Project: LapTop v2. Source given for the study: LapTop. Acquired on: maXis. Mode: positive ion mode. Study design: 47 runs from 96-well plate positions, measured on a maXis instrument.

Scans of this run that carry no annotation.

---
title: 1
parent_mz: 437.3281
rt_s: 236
productMz: [98.0934,119.0839,121.0352,129.0662,130.0554,147.0767,151.0754,161.1005,162.0339,177.0928,196.1012,208.0888,209.0636,210.0987,213.1274,237.1621,274.0553,300.2031,307.1834,308.1833,335.2744,377.2173,417.2236,419.2354,419.2675,419.3123,435.2366,435.7329]
int: [13,14,12,13,12,15,19,13,13,12,12,12,13,17,13,14,12,13,16,17,13,16,22,17,26,14,100,12]

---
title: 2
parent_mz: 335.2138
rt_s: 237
productMz: [48.9053,103.0548,105.0780,108.0517,116.0600,123.0409,133.0317,133.0985,135.0854,136.1205,141.0716,145.0627,159.0833,165.0754,185.1314,195.0972,198.0581,211.0828,212.0372,212.1415,216.0930,219.1702,237.1146,244.1025,253.0626,275.1724,290.1793,302.9138]
int: [39,44,51,42,40,44,39,46,49,42,46,36,40,39,37,40,40,42,72,37,36,39,100,40,39,41,39,59]

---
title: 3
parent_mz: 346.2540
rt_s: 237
productMz: [93.0626,97.9970,103.0588,105.0665,107.0835,108.0744,115.0510,126.0299,133.0592,150.1042,156.0505,170.0819,171.1133,172.1301,174.0747,177.0531,177.1272,181.8077,183.1158,205.1267,229.0948,230.1385,269.0809,272.0545,286.2011,287.2068,293.1781,305.2406]
int: [13,13,14,28,12,11,17,13,10,11,11,11,26,10,44,12,11,15,12,19,12,100,13,11,46,15,10,10]

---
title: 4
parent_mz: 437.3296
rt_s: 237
productMz: [91.0563,92.0562,128.0606,145.0662,147.0526,159.0798,163.1138,167.0685,171.1185,181.0898,181.1096,201.1146,205.0564,223.1242,277.1652,293.1536,297.1171,307.1509,321.1619,328.9435,361.1975,375.2237,377.2211,384.3225,417.2117,419.2780,435.2335,435.2672]
int: [13,11,11,10,10,13,10,17,10,11,11,12,13,10,10,11,11,14,10,10,10,12,19,11,13,13,100,57]

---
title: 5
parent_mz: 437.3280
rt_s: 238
productMz: [66.9372,95.0878,97.0646,119.0842,129.0708,133.1097,157.1081,161.0949,165.0489,168.8810,177.0553,186.1339,203.1417,214.1186,233.0824,240.0834,263.1254,265.1033,265.1420,280.1361,281.0788,312.6786,377.2141,378.2227,387.1777,419.2738,420.2768,435.2339]
int: [15,18,15,18,14,16,15,16,16,15,17,16,14,16,14,16,24,20,18,17,14,14,17,19,16,22,20,100]

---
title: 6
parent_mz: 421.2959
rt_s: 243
productMz: [98.9797,111.0277,123.0319,144.1157,147.0452,147.0812,161.0556,167.0690,173.0853,177.0979,179.0324,179.0829,181.0518,189.1327,225.1121,243.0781,249.1095,251.1609,258.0533,281.1268,284.8181,293.0894,300.0547,307.1611,335.1823,350.2312,403.2425,419.2364]
int: [20,18,18,19,19,18,19,31,21,21,22,19,19,19,24,22,29,35,22,20,20,19,18,18,26,19,18,100]

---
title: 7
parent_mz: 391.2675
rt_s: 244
productMz: [77.0164,82.0542,100.0448,111.0488,125.0952,136.0494,143.1030,149.0487,157.0853,162.0369,171.1041,172.0510,177.0266,181.0886,201.1343,203.1279,215.7657,221.0778,221.1704,227.1290,228.1390,231.1162,233.1431,245.1362,262.1182,355.2322,373.2191,389.1886]
int: [28,29,30,28,58,53,30,32,42,31,74,28,31,33,29,30,29,30,28,29,29,50,29,63,51,51,59,100]

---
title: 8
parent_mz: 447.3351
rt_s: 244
productMz: [99.0470,105.0691,109.0981,115.0681,117.0260,127.1038,141.1189,147.0440,154.1535,157.0956,158.8401,165.0686,167.0640,171.1149,199.1173,201.0942,246.7536,249.1447,251.1649,254.1203,265.1516,281.1454,335.1847,347.1699,351.1736,353.2037,433.2608,445.2561]
int: [41,53,41,37,38,37,38,40,38,38,37,37,57,44,48,40,37,42,100,38,38,46,62,40,40,46,71,39]

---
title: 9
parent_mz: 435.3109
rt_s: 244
productMz: [119.0844,121.0658,145.1021,156.1648,163.0707,182.9867,193.9767,240.1172,252.1686,264.0745,291.1716,293.1679,299.9585,319.1439,324.1464,335.1838,349.1568,375.1980,378.2265,379.2017,415.2502,417.2231,417.2601,418.2095,419.2715,433.2169,433.2480,433.2961]
int: [26,28,36,26,25,26,26,27,33,27,33,32,27,42,28,42,38,39,32,42,27,26,50,42,51,100,74,51]

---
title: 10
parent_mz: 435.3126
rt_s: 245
productMz: [65.0328,107.0907,119.0808,121.0615,163.0430,173.0934,174.8402,179.0714,181.0568,205.1236,209.0784,224.0072,233.1129,233.1463,251.1666,260.0316,318.1756,321.1668,328.0572,332.9157,335.1858,344.3138,377.1911,377.2276,384.7479,417.2596,419.2674,433.2506]
int: [42,40,40,38,66,41,43,54,59,59,57,45,48,39,46,41,55,92,38,41,71,40,51,59,41,58,51,100]

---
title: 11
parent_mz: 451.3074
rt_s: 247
productMz: [59.0511,107.1010,132.1342,146.0657,152.9659,165.0903,169.0982,179.1072,183.1106,218.1090,251.1242,267.1545,267.1902,305.1732,318.1740,332.1905,335.1828,336.1844,349.1902,375.2097,377.1940,391.2258,393.2202,394.3083,431.2382,433.2574,434.2585,449.2490]
int: [14,14,17,13,14,21,13,18,13,16,28,26,14,22,17,15,100,52,17,24,20,21,34,14,19,48,15,54]

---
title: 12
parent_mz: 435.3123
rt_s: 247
productMz: [56.0612,91.0593,100.0113,105.0843,119.0526,126.0987,133.0639,159.0860,163.0801,167.0703,167.1515,213.0434,249.1523,251.1254,251.1600,274.0621,291.1888,317.1674,333.2007,335.1813,336.1853,377.2283,417.2289,417.2704,419.2820,427.0851,433.2128,433.2523]
int: [33,29,29,30,29,31,30,29,45,41,31,33,30,38,42,29,29,51,33,100,40,59,33,32,33,33,38,63]

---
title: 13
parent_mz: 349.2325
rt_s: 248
productMz: [92.0811,107.0857,109.0981,119.0894,121.8855,135.0816,136.0138,147.0815,149.1103,159.1132,160.0580,161.0961,161.1138,165.1189,167.0640,177.0875,177.1272,185.1260,192.0043,205.1276,209.1458,237.1560,251.1241,252.0861,255.1389,259.2560,333.1804,347.1846]
int: [39,100,42,46,41,90,40,44,42,46,39,49,44,48,45,40,48,41,44,39,40,54,71,50,52,40,40,56]

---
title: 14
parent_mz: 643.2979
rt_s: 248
productMz: [105.0718,119.0829,121.0345,123.0469,133.0620,135.0405,145.0634,147.0786,153.0568,163.0748,167.0697,168.0772,173.0581,181.0490,191.0704,192.0764,200.7904,207.0739,209.0813,235.0985,251.0938,267.1046,281.1687,296.1005,297.1105,387.1378,417.1584,641.3030]
int: [26,28,16,32,18,18,22,19,17,23,100,32,19,85,42,29,16,21,23,23,15,22,16,17,16,16,49,18]

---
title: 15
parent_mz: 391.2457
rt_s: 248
productMz: [49.9693,63.9039,123.0364,140.1191,145.0627,145.1010,159.8945,163.1135,182.0970,190.0858,193.1315,215.0623,219.0702,227.1430,228.1330,235.0721,235.1391,249.1427,291.1659,317.0362,319.1499,328.2334,331.1517,353.1029,373.1933,374.2575,375.2139,389.2003]
int: [73,67,65,63,67,95,68,64,64,69,72,79,60,63,64,72,64,60,60,64,69,68,86,73,85,68,100,79]

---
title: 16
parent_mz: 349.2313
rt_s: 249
productMz: [73.0158,106.0744,139.0760,146.0753,147.0117,154.0623,159.1235,161.0978,169.0749,171.0431,175.1453,176.0465,178.8358,179.0645,182.0975,196.0985,211.0858,213.1246,220.1754,221.1177,222.1775,249.1020,290.1897,295.0642,297.2098,331.1993,346.2092,347.1855]
int: [79,57,65,68,57,75,60,67,68,74,59,68,69,62,61,58,55,67,73,58,57,65,71,64,68,66,58,100]

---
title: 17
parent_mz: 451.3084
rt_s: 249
productMz: [117.1036,159.1010,160.1260,179.0843,227.0652,235.0936,251.0786,251.1225,251.1549,267.1567,291.1522,306.1842,309.1720,335.1795,337.1920,349.1960,351.1776,353.1591,363.2243,377.1874,387.2276,393.2123,395.2613,433.2552,434.2688,448.2755,449.2468,449.2897]
int: [21,21,24,23,22,25,22,46,26,31,46,22,39,54,41,30,22,24,24,42,30,29,22,44,32,25,100,52]

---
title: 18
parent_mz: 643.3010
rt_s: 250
productMz: [107.0484,121.1031,154.0632,155.0675,159.0819,167.0700,181.0495,182.0524,189.1240,191.0766,191.0974,205.0830,208.0681,209.0832,297.1848,299.1396,303.1148,325.1001,343.1030,344.1057,357.1372,361.2154,363.2983,387.1407,403.2150,417.1609,485.1973,641.3235]
int: [8,6,5,6,6,24,100,17,6,8,7,10,5,6,6,5,5,9,6,6,5,5,5,11,5,9,6,6]

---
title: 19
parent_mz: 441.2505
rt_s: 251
productMz: [57.8970,87.0025,107.0866,123.0838,147.0479,147.1106,151.0425,155.0760,160.0632,161.0988,163.0431,184.1238,197.0793,205.1317,210.0623,211.0895,229.0954,245.1294,247.1101,253.1006,261.1092,262.1149,267.1167,281.1671,294.0439,335.1474,359.1336,361.7991]
int: [14,15,14,15,15,16,18,15,14,19,14,14,29,23,15,20,15,24,14,18,100,45,31,15,15,14,14,15]

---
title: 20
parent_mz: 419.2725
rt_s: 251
productMz: [99.9536,103.0556,106.0765,107.0907,120.0921,124.0489,125.0956,157.0889,163.0824,167.0690,171.1179,181.0525,192.0513,207.0891,213.1116,214.1221,215.0480,227.1283,228.1312,231.1213,235.0946,245.1388,261.1136,317.1836,368.3456,401.2272,412.8836,417.2212]
int: [26,29,26,26,25,27,35,32,45,46,33,73,25,25,100,25,26,65,32,73,29,82,38,32,27,31,29,25]

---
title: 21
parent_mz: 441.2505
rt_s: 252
productMz: [109.0650,112.0392,119.0874,125.0653,129.1477,135.9467,144.0888,145.0974,155.1049,158.0555,159.1180,163.1065,165.0781,177.0697,183.0783,193.0861,211.0932,223.1301,225.0889,228.0822,239.1539,254.2410,261.1096,267.1184,271.1211,321.1356,352.2891,427.2455]
int: [24,14,21,18,15,14,16,16,16,15,24,26,15,17,21,15,17,15,25,18,15,17,100,47,15,15,16,16]

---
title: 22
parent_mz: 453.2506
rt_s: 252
productMz: [95.0878,131.0939,133.0983,165.0526,166.1350,185.8873,193.1201,207.0948,209.0826,221.0616,237.1470,251.1275,257.0516,265.0645,265.1023,278.1462,291.1836,305.1721,322.1484,335.1830,336.2513,363.2166,394.2333,433.2589,436.2756,450.2573,451.2679,451.3199]
int: [18,14,26,22,14,16,14,15,25,15,15,23,16,15,24,15,15,23,15,26,19,15,15,39,15,19,100,23]

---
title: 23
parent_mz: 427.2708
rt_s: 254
productMz: [58.9381,77.9162,95.0847,96.0618,105.0672,123.0792,136.9642,143.0612,148.1278,149.9136,153.0486,159.1211,169.1035,176.0444,177.0957,181.0475,181.0927,183.0999,211.0930,217.1474,227.1522,243.1871,245.1315,248.8481,267.1236,308.1768,424.2422,425.2527]
int: [33,41,38,34,55,52,35,38,35,34,38,34,60,33,32,48,33,37,100,33,33,35,38,33,42,32,42,72]

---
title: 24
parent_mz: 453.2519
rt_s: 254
productMz: [74.9710,105.0765,108.0932,123.0858,147.0420,153.0791,160.0959,163.0987,166.0018,167.1086,171.1104,181.0819,213.1190,215.0976,235.0959,247.1726,261.1058,274.0886,280.0631,291.1987,309.1200,319.2285,335.0928,337.1745,339.0979,385.2241,433.2537,451.2646]
int: [26,30,26,28,30,29,26,28,28,39,28,26,26,26,25,25,72,27,27,26,27,27,29,34,26,26,58,100]

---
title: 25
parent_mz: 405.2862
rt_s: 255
productMz: [97.1024,105.0689,107.0852,125.0952,153.0910,160.9893,170.1031,171.1015,172.1081,177.1063,189.1151,190.1206,199.1270,217.1426,218.1421,227.1283,228.1298,229.1349,245.1379,246.1385,249.1888,277.1804,278.1762,293.2114,295.1858,369.2267,387.2380,388.2484]
int: [24,12,24,25,14,9,7,86,11,8,11,9,10,57,11,100,8,10,63,11,12,17,8,9,13,21,59,9]

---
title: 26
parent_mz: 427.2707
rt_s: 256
productMz: [107.0826,109.0670,112.9935,117.0732,119.0873,124.0842,136.0950,136.9966,147.1202,153.0347,156.1077,164.0016,189.0455,191.0714,193.1053,216.1106,227.0771,230.1137,246.1325,257.1440,273.1538,277.1222,283.1463,305.7934,348.2472,352.1657,424.2130,425.2211]
int: [42,43,45,50,62,47,42,42,45,55,45,52,46,55,42,45,63,65,45,49,43,43,45,51,43,55,100,60]

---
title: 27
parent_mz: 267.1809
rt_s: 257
productMz: [93.0701,95.0837,102.9154,111.0486,119.0893,123.0870,123.1223,125.0606,130.0756,130.0938,133.1049,133.1212,139.0382,145.1018,148.8859,159.1157,162.1021,175.8616,177.0000,177.0847,203.1094,220.1426,221.1528,241.2152,249.1445,250.1007,258.8140,265.1385]
int: [58,100,65,51,57,51,56,95,52,64,49,55,52,72,55,50,59,51,56,56,69,50,67,53,54,61,60,96]

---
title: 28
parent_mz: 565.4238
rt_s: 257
productMz: [50.9255,109.0460,131.8803,153.0696,153.0880,159.1233,167.0657,184.0759,205.0825,258.1266,263.1270,293.1653,305.1557,331.1493,363.2061,391.1675,419.2413,445.2527,466.2717,467.2921,505.3122,507.2552,545.3476,548.3022,548.3622,562.2790,563.2989,563.3547]
int: [9,10,9,10,13,9,10,13,11,10,11,13,11,13,13,12,14,10,11,12,11,13,11,10,13,12,22,100]

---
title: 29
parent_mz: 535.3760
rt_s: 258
productMz: [107.0843,109.1021,137.0606,177.0926,181.0460,193.1175,227.1307,237.1067,251.1229,262.1099,265.1350,267.1525,295.1798,335.1398,335.1753,335.2101,379.2113,393.1782,417.2203,418.1847,421.2089,421.2657,435.2441,477.2557,517.3069,519.3253,533.3074,533.3510]
int: [21,22,18,19,25,22,19,18,21,20,20,21,21,22,20,19,42,18,19,21,23,22,18,20,31,28,100,46]

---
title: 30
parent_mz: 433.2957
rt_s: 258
productMz: [51.0433,123.0451,124.0530,134.9790,148.0791,153.0517,154.0585,155.0682,159.1132,165.0190,165.0483,181.0514,213.0546,218.0939,235.0919,241.1009,249.1417,261.1099,277.1383,282.0894,291.1622,293.1367,296.1372,307.1889,334.1665,377.2267,389.2304,431.2393]
int: [40,36,39,36,64,39,44,38,48,50,53,100,36,40,44,38,63,57,39,40,42,37,35,47,44,38,35,51]
